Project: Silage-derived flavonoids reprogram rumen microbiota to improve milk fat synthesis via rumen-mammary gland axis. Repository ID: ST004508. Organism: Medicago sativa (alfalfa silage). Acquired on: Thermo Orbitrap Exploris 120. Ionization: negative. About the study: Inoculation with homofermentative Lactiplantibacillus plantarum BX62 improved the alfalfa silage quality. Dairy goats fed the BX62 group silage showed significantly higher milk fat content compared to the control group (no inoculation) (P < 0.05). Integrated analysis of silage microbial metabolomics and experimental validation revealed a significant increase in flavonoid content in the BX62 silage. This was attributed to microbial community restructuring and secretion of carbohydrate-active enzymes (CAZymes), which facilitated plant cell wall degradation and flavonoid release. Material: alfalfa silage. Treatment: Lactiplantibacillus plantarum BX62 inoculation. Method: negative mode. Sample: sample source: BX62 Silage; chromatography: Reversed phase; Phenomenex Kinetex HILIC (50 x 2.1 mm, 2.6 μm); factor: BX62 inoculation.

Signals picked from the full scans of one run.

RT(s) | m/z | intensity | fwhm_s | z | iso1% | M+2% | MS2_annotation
1 | 89.0241 | 3.6e7 | 7 | - | - | - | C3H5O3-
14 | 89.0240 | 3.5e7 | 5 | - | - | - |
17 | 89.0240 | 3.4e7 | 5 | - | - | - |
19 | 346.0100 | 2.2e7 | 3 | 1 | 30 | 25 |
19 | 303.9998 | 8.6e6 | 3 | 1 | 30 | 28 |
20 | 585.0477 | 2.1e7 | 2 | - | - | - |
20 | 587.0463 | 1.6e7 | 2 | 1 | 49 | 23 |
20 | 586.0491 | 1.4e7 | 2 | - | - | - |
20 | 501.0242 | 1.3e7 | 2 | 1 | 42 | 29 |
20 | 343.0354 | 2.0e8 | 2 | 1 | 37 | 28 |
20 | 201.0245 | 1.5e8 | 3 | 1 | 13 | 15 |
20 | 301.0252 | 9.8e7 | 2 | - | - | - |
20 | 485.0467 | 4.6e7 | 2 | 1 | 49 | 48 |
20 | 302.0266 | 3.4e7 | 2 | - | - | - |
20 | 303.0222 | 2.7e7 | 2 | 1 | 17 | 6 |
20 | 443.0363 | 1.8e7 | 2 | 1 | 44 | 40 |
20 | 217.0020 | 1.7e7 | 3 | 1 | 6 | - |
20 | 359.0129 | 1.6e7 | 2 | 1 | 21 | 13 |
20 | 627.0576 | 9.4e6 | 2 | - | - | - |
21 | 96.9596 | 6.5e7 | 2 | - | - | - |
21 | 318.9913 | 2.3e7 | 2 | 1 | 31 | 54 |
21 | 276.9809 | 1.4e7 | 3 | 1 | 28 | 60 |
21 | 178.9498 | 9.8e6 | 2 | 1 | 8 | 13 |
21 | 317.0535 | 4.9e7 | 2 | 1 | 11 | - |
21 | 176.9802 | 1.3e7 | 2 | 1 | 12 | 48 |
21 | 214.0198 | 1.2e7 | 2 | - | - | - |
21 | 132.0296 | 7.8e7 | 2 | 1 | 4 | - | C4H6NO4-
21 | 267.0710 | 4.0e7 | 1 | 1 | 10 | - |
21 | 193.0345 | 3.1e7 | 2 | 1 | 7 | - |
21 | 215.0319 | 2.2e7 | 1 | 1 | 15 | 32 |
21 | 195.0501 | 1.5e7 | 2 | 1 | 7 | - |
21 | 146.0453 | 8.8e6 | 6 | 1 | 6 | - | C5H9NO4 [M-H]-
22 | 135.0293 | 2.2e7 | 3 | 1 | 3 | - |
22 | 165.0397 | 2.2e7 | 3 | 1 | 6 | - | C5H9O6-
22 | 74.0244 | 8.5e6 | 1 | - | - | - |
22 | 149.0448 | 4.9e8 | 6 | 1 | 6 | 1 |
22 | 337.0530 | 2.8e7 | 2 | 1 | 11 | 5 |
23 | 229.0474 | 5.0e7 | 3 | 1 | 11 | 31 |
23 | 131.0456 | 2.9e7 | 4 | 1 | 5 | - |
23 | 156.9901 | 9.2e6 | 2 | 1 | 5 | 6 |
23 | 277.0319 | 3.1e7 | 2 | 1 | 8 | 7 |
23 | 282.1182 | 1.4e7 | 2 | 1 | 12 | - |
23 | 296.1338 | 1.0e7 | 2 | 1 | 13 | - |
23 | 253.0917 | 1.3e8 | 2 | 1 | 10 | 2 | C9H17O8-
23 | 193.0708 | 7.3e7 | 2 | 1 | 8 | 1 |
23 | 118.0504 | 5.0e7 | 3 | 1 | 4 | - | C4H8NO3-
23 | 88.0401 | 4.1e7 | 2 | 1 | 3 | - | C3H6NO2-
23 | 102.0556 | 3.8e7 | 3 | 1 | 5 | - | C4H8NO2-
23 | 217.0110 | 1.9e7 | 3 | 1 | 6 | 6 |
23 | 128.0347 | 1.2e7 | 1 | - | - | - | C5H6NO3-
23 | 246.0374 | 1.0e7 | 2 | 1 | 10 | 7 |
23 | 151.0604 | 8.4e6 | 2 | - | - | - |
24 | 114.0555 | 7.8e7 | 2 | 1 | 5 | - |
24 | 209.0657 | 2.0e7 | 9 | 1 | 7 | - | C7H13O7-
24 | 308.1337 | 2.0e7 | 2 | 1 | 13 | - |
24 | 283.1021 | 1.1e8 | 3 | 1 | 11 | - |
24 | 116.0711 | 6.4e7 | 2 | 1 | 5 | - |
24 | 321.0812 | 2.4e7 | 3 | 1 | 13 | 7 | C12H17O10-
24 | 310.1493 | 1.6e7 | 1 | 1 | 14 | - |
24 | 241.0918 | 1.6e7 | 2 | 1 | 9 | 4 |
24 | 269.0866 | 1.5e7 | 3 | 1 | 12 | - |
24 | 299.0970 | 9.9e6 | 3 | 1 | 11 | - | C10H19O10-
24 | 128.0347 | 6.3e7 | 1 | 1 | 5 | - | C5H6NO3-
24 | 103.0032 | 5.9e7 | 2 | - | - | - |
24 | 237.0605 | 3.0e7 | 2 | 1 | 10 | 2 |
24 | 232.1179 | 8.3e6 | 2 | 1 | 10 | - |
25 | 291.0559 | 1.4e7 | 2 | 1 | 20 | 13 |
25 | 307.0827 | 1.3e8 | 3 | 1 | 11 | 2 |
25 | 247.0619 | 4.4e7 | 3 | 1 | 8 | 1 |
25 | 306.0865 | 3.3e7 | 3 | - | - | - |
25 | 307.0335 | 2.5e7 | 2 | 1 | 10 | - |
25 | 111.0195 | 2.4e7 | 3 | 1 | 5 | - |
25 | 246.0656 | 1.2e7 | 3 | - | - | - |
25 | 160.0607 | 9.9e6 | 3 | 1 | 7 | - | C6H10NO4-
25 | 134.0466 | 8.6e6 | 3 | - | - | - |
26 | 89.0239 | 2.1e9 | 4 | 1 | 3 | 1 | C3H5O3-
26 | 179.0553 | 2.3e7 | 8 | - | - | - |
26 | 221.0656 | 9.5e6 | 4 | 1 | 11 | - | C8H13O7-
26 | 90.0273 | 7.2e7 | 4 | 1 | 1 | 1 |
26 | 187.0410 | 4.1e7 | 2 | 1 | 7 | - |
26 | 186.0447 | 9.4e6 | 2 | - | - | - |
26 | 73.0291 | 4.5e7 | 1 | - | - | - |
26 | 151.0254 | 1.8e7 | 3 | 1 | 6 | - |
27 | 103.0032 | 8.4e7 | 2 | - | - | - |
27 | 191.0552 | 2.1e7 | 3 | 1 | 9 | - | C7H11O6-
27 | 73.0292 | 1.1e8 | 1 | 1 | 4 | - |
27 | 99.0083 | 3.3e7 | 1 | 1 | 5 | - | C4H3O3-
27 | 147.0292 | 1.0e7 | 4 | 1 | 5 | - | C5H7O5-
27 | 161.0448 | 9.5e7 | 3 | 1 | 7 | 1 |
27 | 306.1181 | 2.1e7 | 3 | 1 | 13 | 3 | C12H20NO8-
27 | 133.0500 | 9.5e6 | 5 | - | - | - |
27 | 175.0239 | 9.3e6 | 3 | 1 | 7 | - |
28 | 117.0187 | 1.9e9 | 2 | 1 | 4 | 1 |
28 | 103.0032 | 8.3e7 | 1 | - | - | - |
28 | 130.0867 | 6.6e7 | 2 | - | - | - | C6H12NO2-
28 | 116.0713 | 1.6e7 | 2 | - | - | - |
28 | 273.0005 | 9.8e6 | 3 | 1 | 10 | 8 |
28 | 73.0292 | 1.3e8 | 2 | 1 | 3 | - |
28 | 103.0396 | 2.9e7 | 2 | 1 | 7 | - | C4H7O3-
28 | 225.0870 | 2.4e7 | 3 | 1 | 15 | - | C10H13N2O4-
29 | 103.0032 | 8.4e7 | 2 | 1 | 3 | 1 |
29 | 103.0396 | 4.6e7 | 2 | 1 | 5 | - | C4H7O3-
29 | 132.0296 | 3.1e7 | 7 | - | - | - | C4H6NO4-
29 | 89.0240 | 1.0e9 | 3 | - | - | - | C3H5O3-
29 | 213.1235 | 3.1e7 | 3 | 1 | 11 | - | C10H17N2O3-
29 | 285.1080 | 1.0e7 | 4 | 1 | 12 | - |
30 | 103.0032 | 7.6e7 | 7 | - | - | - |
31 | 134.0466 | 1.2e7 | 4 | 1 | 5 | - |
31 | 130.0868 | 8.9e7 | 8 | 1 | 7 | - | C6H12NO2-
31 | 131.0344 | 1.7e7 | 5 | 1 | 6 | - |
32 | 116.0713 | 2.1e7 | 19 | 1 | 5 | - | C5H10NO2-
32 | 89.0240 | 8.4e8 | 3 | - | - | - | C3H5O3-
32 | 114.0556 | 1.3e7 | 4 | - | - | - | C5H8NO2-
33 | 340.1022 | 1.2e7 | 5 | 1 | 17 | - | C15H18NO8-
33 | 73.0292 | 3.3e7 | 5 | - | - | - |
35 | 114.0556 | 1.4e7 | 3 | - | - | - | C5H8NO2-
35 | 88.0401 | 1.2e7 | 29 | - | - | - | C3H6NO2-
36 | 102.0556 | 9.0e6 | 33 | 1 | 5 | - | C4H8NO2-
38 | 164.0709 | 3.6e8 | 3 | 1 | 10 | - | C9H10NO2-
38 | 213.1235 | 1.2e8 | 2 | 1 | 11 | 1 | C10H17N2O3-
38 | 218.1024 | 5.0e7 | 3 | 1 | 10 | 1 | pantothenic acid, C9H17NO5 [M-H]-
38 | 225.0871 | 4.4e7 | 2 | 1 | 11 | - | C10H13N2O4-
38 | 125.0351 | 1.9e7 | 2 | 1 | 6 | 3 | C5H5N2O2-
38 | 285.1080 | 1.2e7 | 2 | 1 | 13 | - | C12H17N2O6-
38 | 329.1494 | 9.4e6 | 2 | 1 | 21 | - | C9H11NO2 [2M-H]-
38 | 182.0451 | 9.2e6 | 2 | 1 | 9 | - |
39 | 131.0344 | 1.7e7 | 4 | 1 | 5 | - |
39 | 161.0812 | 1.5e7 | 4 | 1 | 7 | - | C7H13O4-
39 | 114.0556 | 1.4e7 | 22 | - | - | - | C5H8NO2-
41 | 89.0240 | 3.9e8 | 6 | - | - | - | C3H5O3-
41 | 227.1028 | 3.4e7 | 4 | 1 | 11 | 9 |
41 | 340.1023 | 1.3e7 | 3 | 1 | 16 | 3 | C15H18NO8-
42 | 182.0048 | 1.1e7 | 6 | 2 | 14 | - |
42 | 365.0168 | 4.4e7 | 7 | 1 | 13 | 4 | C12H13O11S-
45 | 89.0240 | 2.8e8 | 10 | - | - | - | C3H5O3-
47 | 117.0552 | 3.5e7 | 8 | 1 | 5 | 1 | C5H9O3-
47 | 99.0083 | 2.5e7 | 6 | 1 | 5 | - | C4H3O3-
49 | 190.0535 | 1.2e7 | 4 | - | - | - | C7H12NO3S-
50 | 181.0498 | 4.7e7 | 5 | 1 | 10 | 1 |
51 | 153.0186 | 1.1e8 | 5 | 1 | 7 | 1 |
52 | 216.0868 | 2.6e7 | 8 | 1 | 9 | 1 | C9H14NO5-
52 | 198.0764 | 8.7e6 | 5 | 1 | 10 | - | C9H12NO4-
54 | 417.1021 | 3.7e7 | 5 | 1 | 19 | 4 |
54 | 261.0869 | 8.5e6 | 6 | 1 | 14 | - | C13H13N2O4-
54 | 96.9597 | 1.3e7 | 90 | - | - | - |
55 | 89.0240 | 2.1e8 | 5 | - | - | - | C3H5O3-
58 | 227.1391 | 3.0e7 | 30 | 1 | 13 | 1 | C11H19N2O3-
60 | 89.0240 | 1.9e8 | 8 | - | - | - |
61 | 408.1742 | 8.9e6 | 12 | 1 | 14 | 2 |
62 | 203.0816 | 2.5e8 | 14 | 1 | 12 | - |
62 | 153.0186 | 4.6e7 | 4 | - | - | - |
62 | 407.1707 | 3.7e7 | 12 | - | - | - | C22H23N4O4-
62 | 429.1526 | 1.6e7 | 12 | 1 | 24 | - | Tryptophan, C11H12N2O2 [2M+Na-2H]-
64 | 153.0186 | 4.5e7 | 2 | - | - | - |
67 | 89.0240 | 1.5e8 | 4 | - | - | - |
68 | 153.0186 | 5.0e7 | 4 | - | - | - |
71 | 327.0707 | 4.3e7 | 10 | 1 | 15 | 3 | C14H15O9-
72 | 153.0186 | 6.0e7 | 5 | - | - | - |
84 | 89.0240 | 1.1e8 | 7 | 1 | 0 | - | C3H5O3-
89 | 89.0240 | 1.0e8 | 3 | - | - | - |
95 | 89.0240 | 9.9e7 | 5 | - | - | - |
105 | 89.0240 | 9.1e7 | 10 | - | - | - |
108 | 109.0290 | 1.2e7 | 9 | 1 | 6 | - |
112 | 89.0240 | 8.1e7 | 5 | - | - | - |
118 | 89.0240 | 7.8e7 | 13 | - | - | - | C3H5O3-
129 | 89.0240 | 7.2e7 | 7 | - | - | - | C3H5O3-
136 | 220.1004 | 2.0e7 | 10 | 1 | 9 | 5 | C9H18NO3S-
137 | 188.0920 | 1.2e7 | 11 | 1 | 9 | - | N-Lactoyl-valine (N-Lac-Val), C8H15NO4 [M-H]-
141 | 145.0500 | 1.8e7 | 2 | - | - | - | C6H9O4-
143 | 99.0083 | 3.7e7 | 5 | 1 | 4 | 1 | C4H3O3-
143 | 89.0240 | 7.9e7 | 12 | - | - | - | C3H5O3-
143 | 145.0500 | 2.2e7 | 4 | 1 | 6 | - | C6H9O4-
147 | 215.0816 | 3.1e7 | 13 | 1 | 13 | - |
148 | 137.0238 | 8.3e7 | 6 | 1 | 8 | 1 | C7H5O3-
148 | 89.0240 | 7.7e7 | 4 | - | - | - | C3H5O3-
148 | 261.0869 | 1.2e7 | 12 | 1 | 14 | - |
150 | 179.0342 | 7.5e7 | 4 | 1 | 10 | - | C9H7O4-
151 | 165.0549 | 1.4e7 | 4 | 1 | 9 | - | C9H9O3-
151 | 566.1468 | 9.2e6 | 3 | 2 | 54 | - |
152 | 253.0342 | 1.8e8 | 8 | 1 | 12 | 2 | C11H9O7-
152 | 563.1598 | 8.7e6 | 4 | 1 | 29 | 8 |
152 | 130.9980 | 8.3e6 | 8 | 1 | 5 | - |
153 | 181.0498 | 1.1e8 | 4 | 1 | 10 | 1 |
153 | 250.0711 | 5.0e7 | 8 | 1 | 13 | 1 |
153 | 353.0862 | 8.6e6 | 11 | 1 | 18 | - | Cryptochlorogenic acid, C16H18O9 [M-H]-
153 | 259.0712 | 8.9e7 | 10 | 1 | 14 | 1 | C13H11N2O4-
154 | 289.1182 | 2.0e7 | 4 | 1 | 16 | 1 | C15H17N2O4-
154 | 223.0238 | 1.3e7 | 4 | 1 | 12 | - | C10H7O6-
154 | 597.2743 | 1.2e7 | 4 | 1 | 29 | 7 | C26H45O15-
156 | 241.1183 | 5.7e7 | 10 | 1 | 12 | 12 | C11H17N2O4-
157 | 299.1487 | 1.1e7 | 4 | 1 | 15 | - | C15H23O6-
157 | 595.1648 | 1.0e7 | 4 | 1 | 30 | 9 |
157 | 131.0707 | 2.1e8 | 8 | 1 | 6 | 1 | C6H11O3-
158 | 167.0342 | 5.6e7 | 4 | 1 | 9 | 1 |
158 | 371.0969 | 9.6e6 | 4 | 1 | 20 | 6 | 6-(3-benzoyloxy-2-hydroxypropoxy)-3,4,5-trihydroxyoxane-2-carboxylic acid, C16H20O10 [M-H]-
159 | 177.0185 | 5.1e7 | 4 | 1 | 10 | 1 |
159 | 358.1755 | 9.3e6 | 3 | 1 | 19 | - | C19H24N3O4-
159 | 257.1383 | 1.4e7 | 5 | 1 | 14 | - | C13H21O5-
159 | 429.1419 | 1.6e7 | 4 | 1 | 17 | 2 |
160 | 202.1076 | 4.2e7 | 8 | 1 | 10 | - | C9H16NO4-
